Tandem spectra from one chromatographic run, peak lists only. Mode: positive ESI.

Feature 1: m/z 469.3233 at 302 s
194.9376 -> 13
198.9579 -> 19
206.9622 -> 11
208.8870 -> 9
226.9085 -> 16
226.9526 -> 17
232.9249 -> 11
239.1549 -> 11
258.9683 -> 10
262.9188 -> 30
264.9741 -> 9
271.0992 -> 10
272.9500 -> 16
273.0915 -> 10
273.9016 -> 10
283.1760 -> 81
284.9763 -> 9
288.9218 -> 14
291.2120 -> 9
294.9231 -> 17
326.9367 -> 9
336.9181 -> 9
336.9322 -> 10
352.9463 -> 9
359.8967 -> 13
362.9144 -> 11
380.1359 -> 9
381.7911 -> 17
381.9467 -> 9
391.9680 -> 9
398.8229 -> 9
415.3338 -> 9
418.0712 -> 9
442.9780 -> 9
451.3387 -> 10
469.3249 -> 100

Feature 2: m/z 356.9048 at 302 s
196.9215 -> 19
199.8949 -> 15
207.1032 -> 15
209.1902 -> 22
214.9774 -> 17
218.9617 -> 14
220.9326 -> 100
221.9414 -> 17
221.9597 -> 18
225.0515 -> 15
228.0006 -> 15
239.9747 -> 15
240.9788 -> 12
241.0739 -> 19
247.2426 -> 14
251.2302 -> 18
253.0265 -> 14
258.9781 -> 13
268.2736 -> 14
273.9903 -> 18
275.9550 -> 12
288.9205 -> 57
290.9378 -> 13
292.1873 -> 11
303.3020 -> 12
321.2816 -> 13
322.1355 -> 13
325.1543 -> 19
325.1759 -> 13
338.3411 -> 49
338.3724 -> 15
339.2374 -> 17
340.3633 -> 18
341.2365 -> 16
342.9268 -> 12
355.3719 -> 14

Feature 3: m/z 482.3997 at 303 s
194.9416 -> 7
196.1532 -> 8
198.9438 -> 8
198.9567 -> 8
216.9364 -> 10
226.8961 -> 10
226.9572 -> 28
232.8992 -> 10
242.0636 -> 9
269.0112 -> 7
272.9715 -> 12
278.8893 -> 20
283.1761 -> 100
283.2008 -> 20
308.9264 -> 8
336.8045 -> 12
347.9314 -> 12
348.8972 -> 9
349.3491 -> 8
350.0733 -> 8
369.9706 -> 7
374.8744 -> 10
388.0018 -> 8
395.1202 -> 9
395.8265 -> 8
396.3566 -> 8
398.9116 -> 7
412.8946 -> 9
413.1933 -> 8
414.8878 -> 9
417.0810 -> 9
431.3494 -> 9
464.3521 -> 9
464.4016 -> 8
474.3577 -> 9
476.9585 -> 8

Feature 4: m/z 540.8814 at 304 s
200.9516 -> 100
203.1066 -> 9
206.9518 -> 14
222.1467 -> 9
225.0515 -> 8
226.0815 -> 10
226.9561 -> 75
248.9401 -> 9
253.9502 -> 9
255.0540 -> 8
265.0439 -> 8
267.1009 -> 12
267.9218 -> 18
268.9375 -> 18
275.8889 -> 8
281.9171 -> 8
288.9268 -> 27
294.9149 -> 9
312.9445 -> 9
327.2023 -> 48
328.1976 -> 18
330.8425 -> 18
334.9373 -> 9
336.9275 -> 37
337.9248 -> 11
360.0303 -> 10
379.0175 -> 10
379.3633 -> 8
401.8982 -> 8
402.8347 -> 8
404.9131 -> 21
414.9595 -> 9
424.8500 -> 10
463.2608 -> 10
483.3374 -> 12
523.4217 -> 10

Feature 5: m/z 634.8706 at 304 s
211.1120 -> 6
212.9286 -> 6
219.1588 -> 7
225.0526 -> 13
226.9522 -> 100
226.9763 -> 10
238.8945 -> 6
242.9242 -> 8
245.8989 -> 7
254.9147 -> 7
275.8864 -> 6
288.9229 -> 23
291.0005 -> 7
294.8815 -> 10
294.9428 -> 16
310.1707 -> 9
312.9402 -> 7
315.0180 -> 6
328.8633 -> 7
342.1902 -> 7
359.9030 -> 7
361.0240 -> 14
362.9228 -> 23
362.9663 -> 10
362.9767 -> 11
366.9370 -> 9
430.8345 -> 7
430.9104 -> 26
444.8867 -> 7
452.9825 -> 8
454.8737 -> 8
475.8357 -> 10
498.8324 -> 9
499.1455 -> 9
510.8518 -> 7
567.8770 -> 10

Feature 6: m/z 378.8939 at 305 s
195.1233 -> 100
195.1490 -> 20
200.9503 -> 19
208.9600 -> 19
211.1743 -> 17
212.8996 -> 15
213.2191 -> 20
224.8862 -> 14
226.9524 -> 17
231.1271 -> 17
233.8557 -> 15
234.9361 -> 15
238.9158 -> 20
242.0493 -> 20
242.0922 -> 15
242.9194 -> 14
250.0911 -> 15
250.9453 -> 30
252.9558 -> 16
266.1641 -> 18
267.0964 -> 14
268.0204 -> 15
270.8799 -> 16
287.0292 -> 15
292.7972 -> 18
303.0408 -> 17
311.9202 -> 15
312.9457 -> 14
319.0438 -> 15
333.0482 -> 57
336.9603 -> 32
337.9756 -> 46
338.8851 -> 17
353.0325 -> 16
364.9089 -> 17
377.3801 -> 17

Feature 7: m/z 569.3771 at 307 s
210.9741 -> 8
218.9521 -> 9
225.0240 -> 9
225.0531 -> 15
226.9510 -> 74
240.9104 -> 8
286.9193 -> 13
288.9099 -> 12
298.8563 -> 12
300.8914 -> 9
300.9177 -> 9
300.9224 -> 12
305.8828 -> 9
362.9277 -> 18
362.9409 -> 17
362.9596 -> 11
364.9732 -> 9
368.8937 -> 11
371.2321 -> 39
374.9002 -> 10
376.8749 -> 11
376.9221 -> 11
389.8750 -> 10
398.9175 -> 12
428.9491 -> 8
430.8456 -> 10
430.9110 -> 16
434.8442 -> 8
472.8719 -> 8
489.4526 -> 8
492.8214 -> 8
504.8458 -> 8
524.9080 -> 8
552.5271 -> 8
556.4056 -> 8
569.3856 -> 100

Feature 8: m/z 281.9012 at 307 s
194.9946 -> 24
196.0053 -> 10
199.1014 -> 9
201.0393 -> 4
201.0762 -> 9
201.1826 -> 6
202.0450 -> 19
204.0742 -> 10
205.0112 -> 13
205.1340 -> 10
210.0857 -> 10
213.0091 -> 7
214.1276 -> 14
218.0769 -> 12
220.0390 -> 5
220.0532 -> 12
221.0142 -> 23
221.0689 -> 12
223.1129 -> 7
224.0399 -> 8
228.9377 -> 10
240.9740 -> 7
250.1809 -> 31
250.9052 -> 7
252.1142 -> 14
262.7163 -> 4
266.1016 -> 12
279.0892 -> 11
280.0992 -> 100
280.1233 -> 6
280.1566 -> 5

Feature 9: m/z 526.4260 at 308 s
200.9514 -> 28
200.9686 -> 29
226.0401 -> 17
226.9542 -> 83
227.9568 -> 25
228.1486 -> 17
228.9701 -> 19
242.9218 -> 34
246.1150 -> 22
256.9637 -> 52
265.1735 -> 18
266.9438 -> 20
271.8962 -> 18
275.9016 -> 40
286.8866 -> 18
288.9203 -> 23
309.9227 -> 19
327.1870 -> 62
327.2025 -> 100
329.2048 -> 18
334.9385 -> 22
339.1951 -> 20
357.9507 -> 18
361.9825 -> 28
368.9636 -> 18
390.8807 -> 20
396.7834 -> 18
411.8572 -> 29
459.9718 -> 18
465.8171 -> 21
469.3307 -> 44
482.8203 -> 27
484.8440 -> 18
488.8094 -> 18
495.8369 -> 20
526.4335 -> 77

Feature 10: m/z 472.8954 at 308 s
198.9556 -> 17
198.9675 -> 9
200.9530 -> 100
201.1566 -> 10
219.1747 -> 9
220.1208 -> 11
225.0551 -> 14
226.9352 -> 21
226.9488 -> 46
242.9337 -> 17
254.9709 -> 10
267.2290 -> 10
269.9309 -> 11
270.9883 -> 17
279.0048 -> 9
288.9219 -> 22
294.9215 -> 19
297.8376 -> 10
298.9455 -> 10
302.8170 -> 9
302.9715 -> 9
308.9396 -> 15
308.9641 -> 11
311.1987 -> 11
316.9664 -> 9
330.1748 -> 11
331.2689 -> 11
344.8373 -> 9
388.9099 -> 9
395.0411 -> 9
414.2662 -> 17
422.8991 -> 10
425.3929 -> 9
426.2552 -> 11
430.9203 -> 10
431.7882 -> 12

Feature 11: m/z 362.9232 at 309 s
197.9195 -> 17
203.0913 -> 21
205.1494 -> 20
221.1485 -> 21
224.9413 -> 19
225.0607 -> 26
226.9482 -> 100
226.9709 -> 18
227.9012 -> 24
227.9359 -> 16
232.9062 -> 20
235.9014 -> 29
238.0671 -> 16
238.8543 -> 20
243.9082 -> 17
244.9091 -> 38
250.0005 -> 39
259.9669 -> 25
266.8897 -> 31
266.9027 -> 32
267.1264 -> 21
277.8706 -> 29
280.8668 -> 24
294.8702 -> 33
295.9674 -> 20
300.8994 -> 21
305.0374 -> 19
307.2739 -> 25
310.2462 -> 21
314.8442 -> 22
314.9610 -> 24
323.9597 -> 19
327.1914 -> 24
327.2523 -> 16
336.9856 -> 19
346.2288 -> 21

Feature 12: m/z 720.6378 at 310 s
200.9525 -> 5
216.9247 -> 6
220.9423 -> 4
226.9484 -> 18
242.9194 -> 4
244.9301 -> 3
244.9708 -> 3
246.9404 -> 4
269.8958 -> 3
272.9420 -> 4
275.8838 -> 3
288.9219 -> 9
298.9746 -> 3
310.9260 -> 5
313.9105 -> 4
318.8962 -> 3
331.9491 -> 3
362.9257 -> 6
403.9053 -> 4
404.9144 -> 4
430.9188 -> 4
431.8418 -> 3
433.9030 -> 3
439.2125 -> 3
447.0851 -> 3
449.3602 -> 3
450.9192 -> 3
451.3257 -> 3
476.8849 -> 6
477.8516 -> 3
514.8107 -> 5
569.3895 -> 3
598.8565 -> 4
652.8054 -> 3
701.4066 -> 4
720.6472 -> 100

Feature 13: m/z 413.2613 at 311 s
196.8828 -> 27
204.9170 -> 31
205.9592 -> 30
209.9370 -> 29
219.8733 -> 28
225.1641 -> 32
228.9308 -> 31
234.9924 -> 32
254.8976 -> 33
276.0262 -> 31
278.1106 -> 32
285.1675 -> 32
286.8995 -> 27
286.9384 -> 26
288.9229 -> 54
290.8987 -> 29
297.9353 -> 28
301.1369 -> 100
303.9288 -> 26
304.8983 -> 35
308.8806 -> 35
325.0076 -> 28
331.2188 -> 26
331.9184 -> 27
337.1401 -> 27
337.3179 -> 31
339.9059 -> 35
343.1395 -> 33
344.9880 -> 31
345.2638 -> 40
345.9519 -> 27
348.8571 -> 27
372.1349 -> 27
386.8448 -> 40
398.2118 -> 31
411.2756 -> 27

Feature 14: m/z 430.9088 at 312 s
221.1413 -> 4
225.0515 -> 17
225.0550 -> 14
226.9516 -> 100
226.9801 -> 7
226.9990 -> 6
227.9482 -> 7
227.9601 -> 6
228.0445 -> 3
231.1713 -> 2
232.9086 -> 2
234.9299 -> 3
236.9724 -> 2
237.0927 -> 2
242.9266 -> 2
266.9464 -> 3
276.9095 -> 2
288.9241 -> 4
294.8597 -> 3
295.9422 -> 4
297.0534 -> 2
302.9061 -> 5
316.8810 -> 5
324.1140 -> 2
327.1970 -> 3
331.9658 -> 2
345.8899 -> 2
350.8958 -> 3
358.3244 -> 2
361.0214 -> 3
362.8690 -> 4
364.8680 -> 4
369.8499 -> 3
373.8200 -> 2
397.2013 -> 3
429.3818 -> 4

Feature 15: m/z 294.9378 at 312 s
203.1066 -> 13
205.1559 -> 13
206.9226 -> 16
216.1574 -> 14
217.9142 -> 10
218.1221 -> 10
219.9436 -> 13
222.2220 -> 6
222.8158 -> 9
222.9026 -> 15
226.0424 -> 13
226.8717 -> 19
226.9559 -> 100
226.9732 -> 20
228.9447 -> 10
233.1539 -> 19
234.9338 -> 15
237.9065 -> 13
240.1620 -> 19
240.9812 -> 12
244.0827 -> 11
254.9220 -> 9
254.9880 -> 12
255.0418 -> 14
265.2383 -> 12
278.2842 -> 16
287.7584 -> 4
293.1667 -> 15
293.2270 -> 10

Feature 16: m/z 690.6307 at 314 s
208.9333 -> 9
216.9236 -> 11
226.9522 -> 73
226.9678 -> 13
234.9244 -> 5
253.1969 -> 7
254.9459 -> 10
256.2386 -> 7
283.0259 -> 6
288.9498 -> 9
314.9257 -> 6
322.9646 -> 14
356.8799 -> 6
356.9211 -> 10
360.3295 -> 5
362.9222 -> 10
368.8790 -> 6
368.9290 -> 7
386.9170 -> 7
394.8586 -> 6
398.9013 -> 9
411.3221 -> 6
420.8874 -> 7
424.8658 -> 7
442.8484 -> 7
461.8978 -> 9
471.1823 -> 6
486.8686 -> 9
531.7411 -> 6
546.7634 -> 7
554.0782 -> 6
568.9330 -> 6
583.8428 -> 6
627.9981 -> 6
655.8048 -> 9
690.6381 -> 100

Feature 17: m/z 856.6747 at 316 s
198.9567 -> 7
200.9572 -> 5
216.9227 -> 5
216.9335 -> 5
226.9531 -> 40
226.9836 -> 4
232.8977 -> 3
234.8947 -> 3
243.9396 -> 5
252.0874 -> 3
279.8953 -> 3
280.9361 -> 3
284.9763 -> 3
288.9248 -> 7
333.0323 -> 3
362.9228 -> 4
362.9336 -> 6
412.8666 -> 3
426.8781 -> 3
430.9107 -> 6
436.8672 -> 3
441.8944 -> 4
451.3322 -> 3
454.9213 -> 3
468.8784 -> 3
479.8849 -> 3
495.7892 -> 3
540.1436 -> 3
547.8700 -> 3
570.8529 -> 3
592.8843 -> 3
599.8262 -> 3
720.6231 -> 4
720.6454 -> 4
827.8079 -> 3
856.6847 -> 100

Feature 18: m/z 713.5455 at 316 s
198.9555 -> 4
200.9531 -> 3
220.9346 -> 3
222.9757 -> 3
225.0512 -> 5
226.9506 -> 21
226.9870 -> 3
228.9492 -> 3
258.9635 -> 3
267.9227 -> 3
284.9551 -> 3
294.9380 -> 4
303.2303 -> 100
303.2722 -> 4
303.2827 -> 4
304.2365 -> 21
305.2318 -> 4
313.9420 -> 3
326.9187 -> 3
352.9137 -> 4
356.9160 -> 3
357.1555 -> 3
379.3304 -> 3
379.3466 -> 3
380.3397 -> 3
383.9239 -> 2
424.9128 -> 3
430.8980 -> 3
430.9142 -> 3
433.3084 -> 43
434.3078 -> 11
434.3358 -> 3
443.1082 -> 4
530.9136 -> 3
638.8325 -> 3
713.5471 -> 37

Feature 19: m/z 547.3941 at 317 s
198.9612 -> 4
200.9476 -> 5
206.9035 -> 5
211.0219 -> 16
216.9223 -> 8
226.9524 -> 15
226.9737 -> 10
229.1647 -> 4
258.9687 -> 5
262.9203 -> 5
272.9792 -> 4
284.7179 -> 5
288.9043 -> 5
296.9701 -> 6
305.1387 -> 100
306.1438 -> 33
316.9761 -> 4
323.1504 -> 16
323.1640 -> 10
336.8029 -> 4
336.9294 -> 5
397.8849 -> 5
399.0156 -> 4
406.2524 -> 4
408.9072 -> 4
413.9203 -> 5
414.9400 -> 4
426.8300 -> 5
433.8762 -> 4
446.9438 -> 5
471.8437 -> 5
479.2457 -> 7
486.8975 -> 6
489.8185 -> 7
499.0565 -> 5
545.6901 -> 4

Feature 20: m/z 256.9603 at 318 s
195.1105 -> 70
196.9602 -> 82
197.1299 -> 52
197.8097 -> 25
198.0530 -> 70
206.1987 -> 57
207.9412 -> 40
208.1708 -> 82
210.0724 -> 30
211.0497 -> 62
213.0113 -> 55
216.0764 -> 65
221.1599 -> 50
223.0786 -> 100
225.0446 -> 40
225.9342 -> 28
226.0723 -> 22
226.1160 -> 32
228.2226 -> 25
231.0363 -> 57
239.2141 -> 30
241.0715 -> 72
241.1238 -> 55

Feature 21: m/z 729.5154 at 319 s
200.9579 -> 8
207.0944 -> 8
223.0603 -> 8
225.0469 -> 8
226.9523 -> 100
242.9209 -> 24
253.1555 -> 8
256.9619 -> 26
262.9216 -> 21
308.9372 -> 11
317.9552 -> 13
319.2005 -> 41
355.0632 -> 8
355.9031 -> 8
371.1010 -> 8
392.8835 -> 11
404.9128 -> 13
408.8452 -> 8
416.9952 -> 8
429.8754 -> 8
430.9157 -> 19
437.2192 -> 12
449.2815 -> 44
449.9348 -> 8
451.3165 -> 52
460.9232 -> 11
461.9142 -> 8
576.7861 -> 10
589.5418 -> 10
615.8497 -> 11
655.5508 -> 12
656.5263 -> 8
656.5508 -> 14
661.7515 -> 9
685.4328 -> 11
729.5239 -> 77

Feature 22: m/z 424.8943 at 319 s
195.1105 -> 12
200.9525 -> 11
203.0749 -> 16
204.0757 -> 19
204.9561 -> 15
207.0878 -> 9
212.1587 -> 10
215.1211 -> 10
220.9209 -> 26
220.9350 -> 86
221.9642 -> 10
225.8859 -> 11
226.9536 -> 16
230.9828 -> 10
234.0734 -> 12
239.1484 -> 78
245.1214 -> 74
245.1491 -> 10
245.1616 -> 11
259.0028 -> 10
284.2119 -> 10
288.1585 -> 10
288.9223 -> 100
288.9514 -> 14
289.0765 -> 10
289.9769 -> 13
290.9845 -> 18
300.9817 -> 10
304.9705 -> 10
335.9354 -> 10
349.1974 -> 11
355.0072 -> 13
357.1460 -> 10
359.9572 -> 17
378.9757 -> 10
385.1275 -> 12

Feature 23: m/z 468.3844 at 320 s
197.0869 -> 18
198.9555 -> 25
218.9028 -> 22
220.9355 -> 36
223.1335 -> 19
226.9532 -> 46
234.9009 -> 31
238.9655 -> 19
239.1407 -> 24
245.1191 -> 100
246.1390 -> 20
247.0573 -> 19
247.0862 -> 22
262.9260 -> 77
263.9211 -> 19
283.1758 -> 66
289.9230 -> 19
303.9315 -> 19
305.9819 -> 19
308.8968 -> 20
320.9662 -> 18
322.9191 -> 19
327.9145 -> 19
329.9023 -> 19
330.9150 -> 64
331.9324 -> 19
341.2153 -> 32
380.8854 -> 28
390.7415 -> 19
409.8235 -> 23
411.8687 -> 25
413.2630 -> 25
435.4509 -> 21
436.8775 -> 22
437.1776 -> 19
438.6897 -> 21

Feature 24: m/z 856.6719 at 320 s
198.9611 -> 3
200.9573 -> 3
218.9209 -> 2
226.9509 -> 20
226.9894 -> 2
242.9240 -> 5
256.9584 -> 4
267.9227 -> 2
268.9409 -> 2
294.9386 -> 2
298.9720 -> 2
311.8688 -> 2
323.2465 -> 2
330.8344 -> 2
338.9412 -> 3
341.9410 -> 2
355.1469 -> 2
362.9258 -> 3
382.8867 -> 2
392.8717 -> 2
395.3363 -> 3
399.9072 -> 2
409.9417 -> 2
430.8885 -> 2
442.8742 -> 2
549.2468 -> 2
612.9480 -> 2
629.3262 -> 2
646.8839 -> 3
651.8475 -> 2
674.5540 -> 2
682.7411 -> 2
739.1181 -> 2
800.8734 -> 2
855.0408 -> 2
856.6746 -> 100

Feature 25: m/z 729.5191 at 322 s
198.9556 -> 17
200.9554 -> 14
226.9532 -> 74
226.9702 -> 29
237.0802 -> 14
242.9266 -> 18
269.1944 -> 22
276.2666 -> 14
304.8964 -> 25
304.9100 -> 30
340.8933 -> 14
377.8590 -> 11
379.8258 -> 13
382.9765 -> 11
401.8583 -> 11
411.8734 -> 11
449.2853 -> 28
451.3112 -> 12
479.2369 -> 15
503.9004 -> 13
524.0421 -> 11
540.8599 -> 14
576.8382 -> 14
634.8625 -> 12
653.7326 -> 11
655.5342 -> 16
655.5521 -> 19
657.5523 -> 15
660.8915 -> 19
661.8046 -> 13
673.5600 -> 11
675.3972 -> 11
675.5172 -> 12
687.0077 -> 12
712.5428 -> 14
729.5181 -> 100

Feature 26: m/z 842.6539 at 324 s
198.9546 -> 9
221.0916 -> 6
223.0614 -> 7
226.9506 -> 100
226.9962 -> 6
227.9556 -> 7
228.9568 -> 9
238.9037 -> 12
260.9616 -> 7
284.9545 -> 8
287.1952 -> 6
288.9217 -> 18
288.9412 -> 6
307.9585 -> 6
322.8860 -> 6
343.0232 -> 7
356.9115 -> 8
362.9329 -> 6
376.1470 -> 6
398.8352 -> 10
412.8547 -> 8
418.8760 -> 8
422.8684 -> 7
430.9139 -> 6
470.8915 -> 11
499.3541 -> 6
536.9464 -> 6
568.8101 -> 6
606.8350 -> 6
624.8105 -> 6
634.8742 -> 8
659.7701 -> 8
763.1068 -> 6
773.5450 -> 6
790.8845 -> 7
842.6597 -> 88

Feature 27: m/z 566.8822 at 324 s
218.9164 -> 6
225.0534 -> 12
226.9247 -> 7
226.9513 -> 100
227.9545 -> 14
278.8948 -> 6
278.9670 -> 6
289.9349 -> 13
292.8601 -> 6
292.9790 -> 8
294.8664 -> 7
294.9362 -> 9
295.9554 -> 7
298.3265 -> 6
322.8778 -> 6
333.9602 -> 6
340.9114 -> 6
357.2646 -> 8
361.0263 -> 8
362.8590 -> 8
362.9175 -> 48
362.9308 -> 37
362.9553 -> 10
362.9721 -> 9
371.2286 -> 7
372.9024 -> 8
378.8774 -> 7
393.9222 -> 6
409.1951 -> 6
416.9014 -> 6
430.9175 -> 20
430.9348 -> 7
431.9158 -> 9
478.8258 -> 6
498.8240 -> 9
520.0199 -> 6

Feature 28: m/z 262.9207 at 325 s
196.0032 -> 17
201.0203 -> 35
201.0458 -> 6
202.0818 -> 11
202.1043 -> 17
203.0031 -> 31
203.0708 -> 100
205.1318 -> 18
210.1456 -> 11
213.0211 -> 43
213.0381 -> 10
215.0437 -> 26
221.0734 -> 14
222.0236 -> 6
231.0014 -> 11
231.0340 -> 15
231.0474 -> 26
232.0589 -> 10
235.1755 -> 14
239.7968 -> 4
245.0595 -> 15
245.1793 -> 15
261.1877 -> 19

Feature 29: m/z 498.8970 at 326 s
195.1190 -> 3
200.9491 -> 6
204.9806 -> 3
214.0000 -> 4
224.0995 -> 3
225.0500 -> 5
225.1021 -> 4
226.9514 -> 100
232.9088 -> 5
236.9112 -> 3
239.0507 -> 3
244.9060 -> 5
253.2286 -> 3
267.9253 -> 5
280.9027 -> 3
283.1742 -> 8
288.9297 -> 6
289.9022 -> 3
291.0031 -> 3
294.8677 -> 6
294.9342 -> 7
302.9140 -> 5
304.9518 -> 3
307.9317 -> 3
352.9015 -> 5
352.9340 -> 5
361.0255 -> 8
362.9252 -> 13
369.1966 -> 4
404.9052 -> 3
430.0659 -> 4
430.9330 -> 4
440.8785 -> 9
453.8659 -> 3
491.7956 -> 4
496.8464 -> 4

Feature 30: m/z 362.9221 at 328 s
203.0748 -> 23
206.9094 -> 12
208.8848 -> 13
222.9163 -> 16
225.0171 -> 12
225.0745 -> 15
225.9143 -> 21
226.8925 -> 13
226.9522 -> 100
227.9128 -> 12
228.9192 -> 16
232.9109 -> 11
245.2392 -> 13
248.9135 -> 13
249.1237 -> 15
252.9193 -> 13
259.1753 -> 12
262.2154 -> 13
266.9013 -> 11
281.3288 -> 16
288.1507 -> 11
292.9335 -> 14
294.8676 -> 13
294.8808 -> 35
294.9570 -> 14
295.9627 -> 17
302.1487 -> 14
306.8501 -> 12
310.9773 -> 13
318.9099 -> 13
325.7338 -> 16
327.0447 -> 12
334.8813 -> 11
335.9915 -> 13
345.6764 -> 12
360.3499 -> 11

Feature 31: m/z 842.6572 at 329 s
198.9555 -> 22
214.9348 -> 12
216.9223 -> 14
226.9511 -> 100
226.9686 -> 31
242.9184 -> 20
246.9463 -> 18
254.9416 -> 9
273.8712 -> 9
283.2062 -> 11
288.9267 -> 20
313.9891 -> 10
344.1724 -> 11
345.0591 -> 9
362.9086 -> 9
362.9305 -> 11
363.9300 -> 11
377.3296 -> 9
384.9352 -> 9
408.9567 -> 9
430.9168 -> 13
466.9221 -> 9
467.3820 -> 10
470.8833 -> 9
552.8762 -> 10
568.9089 -> 11
604.8455 -> 9
634.7834 -> 11
645.7958 -> 10
648.1086 -> 10
651.4762 -> 10
676.8315 -> 12
703.8192 -> 14
713.8142 -> 12
747.9423 -> 13
816.7988 -> 10

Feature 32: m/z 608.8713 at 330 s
200.9530 -> 56
216.9223 -> 26
218.9142 -> 11
226.9551 -> 100
227.0045 -> 12
250.9246 -> 9
257.0209 -> 10
268.8752 -> 13
268.9359 -> 9
272.9409 -> 11
275.1235 -> 10
278.9536 -> 8
286.9255 -> 8
288.9200 -> 20
292.8811 -> 9
292.9149 -> 12
309.2763 -> 9
336.9201 -> 32
366.9968 -> 8
378.8507 -> 12
380.9571 -> 13
386.3451 -> 10
404.9355 -> 11
405.9439 -> 8
407.9883 -> 16
424.9636 -> 8
426.8465 -> 8
430.9607 -> 11
447.0074 -> 14
454.9617 -> 12
472.9040 -> 34
482.8372 -> 9
518.8267 -> 8
540.8895 -> 9
580.0782 -> 14
596.9503 -> 11

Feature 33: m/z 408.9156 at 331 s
194.9333 -> 22
195.1219 -> 100
195.1378 -> 55
195.1407 -> 32
204.9615 -> 21
209.1039 -> 13
225.0469 -> 11
226.9536 -> 20
246.9467 -> 11
258.9117 -> 12
262.8702 -> 11
262.9025 -> 11
264.9392 -> 11
266.9850 -> 15
272.9436 -> 31
273.0333 -> 11
275.0200 -> 13
282.9204 -> 16
284.8708 -> 17
293.2322 -> 12
302.0583 -> 11
306.8501 -> 13
311.0337 -> 22
313.2030 -> 11
314.9718 -> 11
339.0260 -> 16
340.0273 -> 12
348.9086 -> 13
349.9960 -> 13
350.1793 -> 20
350.8958 -> 24
361.3222 -> 13
365.1575 -> 11
388.8556 -> 12
401.8153 -> 11
406.2092 -> 13

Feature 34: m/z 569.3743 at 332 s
198.9560 -> 11
224.8858 -> 8
225.0592 -> 6
226.9522 -> 100
227.9590 -> 5
250.1758 -> 6
256.9594 -> 9
270.9863 -> 9
288.9191 -> 9
288.9646 -> 5
294.8808 -> 5
297.8798 -> 6
298.9765 -> 14
300.9020 -> 6
308.9312 -> 8
322.9520 -> 7
325.0269 -> 5
326.9782 -> 5
345.3406 -> 7
346.9127 -> 5
362.9255 -> 29
364.9283 -> 6
368.9137 -> 9
371.2290 -> 26
376.9209 -> 8
377.2433 -> 5
389.8803 -> 5
396.9420 -> 6
417.3672 -> 5
430.9119 -> 15
443.0436 -> 5
451.0233 -> 5
468.8227 -> 5
511.8433 -> 8
532.9243 -> 6
534.1053 -> 6

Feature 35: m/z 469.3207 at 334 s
203.0673 -> 19
216.9231 -> 42
221.1394 -> 21
226.9506 -> 43
230.9526 -> 19
231.1015 -> 21
232.9156 -> 21
235.0502 -> 17
242.9910 -> 19
245.1138 -> 60
245.1237 -> 66
246.1162 -> 37
246.9418 -> 18
263.1383 -> 23
264.9118 -> 19
265.7906 -> 30
270.8598 -> 17
282.9307 -> 17
283.1761 -> 100
287.1978 -> 18
303.9261 -> 31
320.8071 -> 18
330.9074 -> 59
360.8789 -> 19
367.0613 -> 21
371.9341 -> 18
386.8809 -> 26
401.8153 -> 22
402.9608 -> 18
419.9733 -> 21
443.2673 -> 25
451.3373 -> 35
452.9434 -> 23
454.1096 -> 19
460.9047 -> 17
466.7236 -> 19

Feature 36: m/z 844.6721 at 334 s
198.9564 -> 13
204.9555 -> 8
226.9510 -> 94
227.9543 -> 7
242.9239 -> 8
253.9673 -> 5
272.9473 -> 5
273.9421 -> 5
288.9256 -> 10
288.9958 -> 5
294.9312 -> 9
296.8978 -> 5
301.1729 -> 5
373.1958 -> 5
396.9176 -> 5
402.9208 -> 6
447.9635 -> 5
452.8424 -> 9
454.8345 -> 9
466.9006 -> 8
469.0050 -> 5
499.1626 -> 5
515.9193 -> 5
523.8809 -> 8
569.3842 -> 8
599.8487 -> 6
667.9821 -> 5
678.8549 -> 8
746.7999 -> 7
762.9757 -> 6
781.8212 -> 7
791.5950 -> 6
842.6638 -> 100
842.7053 -> 19
842.7456 -> 16
844.6730 -> 37

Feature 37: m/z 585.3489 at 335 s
194.9630 -> 12
198.9621 -> 11
200.9535 -> 10
216.9241 -> 20
218.9549 -> 7
219.1113 -> 7
225.0492 -> 14
226.9517 -> 100
226.9744 -> 17
226.9782 -> 13
244.9708 -> 9
252.9218 -> 8
276.9833 -> 8
283.8971 -> 7
288.9229 -> 8
300.9216 -> 8
304.9518 -> 8
362.9192 -> 15
371.2218 -> 20
371.2525 -> 7
378.9012 -> 8
382.9221 -> 21
404.8405 -> 8
409.8209 -> 8
426.8813 -> 7
429.9174 -> 7
430.8459 -> 11
449.8861 -> 10
473.9377 -> 8
501.8956 -> 8
517.9431 -> 13
518.2585 -> 8
529.1956 -> 8
552.1386 -> 7
562.7427 -> 9
576.9465 -> 9

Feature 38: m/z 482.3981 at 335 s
198.9567 -> 19
208.8981 -> 9
210.1167 -> 9
226.9538 -> 33
249.1358 -> 10
251.9683 -> 9
254.9953 -> 10
270.9524 -> 9
272.9827 -> 10
278.8993 -> 14
280.8899 -> 9
282.8792 -> 9
283.1750 -> 100
285.1779 -> 9
286.9307 -> 10
287.0733 -> 9
288.9316 -> 22
288.9453 -> 19
294.8676 -> 9
296.2651 -> 10
309.8392 -> 10
312.8211 -> 9
314.8209 -> 12
324.9800 -> 9
333.0154 -> 10
344.9368 -> 9
346.8889 -> 15
352.9693 -> 10
364.9528 -> 9
372.9015 -> 16
380.0255 -> 9
385.0133 -> 10
388.9945 -> 10
414.9658 -> 14
439.1588 -> 14
476.8482 -> 10

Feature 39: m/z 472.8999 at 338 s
198.9827 -> 10
200.9535 -> 100
202.8710 -> 10
202.8907 -> 11
204.9521 -> 11
205.0463 -> 11
216.9346 -> 10
218.8530 -> 12
220.9365 -> 19
225.0423 -> 12
226.0562 -> 11
226.9496 -> 28
226.9662 -> 10
234.9173 -> 11
244.9612 -> 13
269.8792 -> 15
269.9485 -> 13
288.9229 -> 11
294.9180 -> 38
295.9753 -> 11
311.0436 -> 17
314.9474 -> 14
325.9466 -> 13
336.9229 -> 16
371.9105 -> 10
377.8828 -> 10
378.8655 -> 12
379.8941 -> 12
393.0174 -> 11
412.8362 -> 10
413.3800 -> 11
437.3409 -> 11
445.8980 -> 10
456.3806 -> 11
456.8974 -> 10
459.1022 -> 11

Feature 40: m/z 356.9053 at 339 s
213.1185 -> 17
213.1878 -> 13
220.9348 -> 100
220.9482 -> 28
221.9392 -> 14
221.9506 -> 11
229.9533 -> 15
230.0717 -> 17
231.9237 -> 15
240.9812 -> 13
243.0244 -> 16
247.2402 -> 14
255.9692 -> 16
256.0034 -> 17
257.0234 -> 11
261.9626 -> 12
268.0304 -> 11
273.2534 -> 12
278.9767 -> 15
285.2864 -> 14
286.9151 -> 12
288.9242 -> 54
302.0556 -> 12
304.1851 -> 14
315.0941 -> 15
322.3196 -> 13
324.9469 -> 15
325.8830 -> 11
327.1526 -> 13
328.9132 -> 13
338.1668 -> 16
338.3470 -> 27
339.3079 -> 11
340.3520 -> 15
355.1642 -> 13
355.2998 -> 14
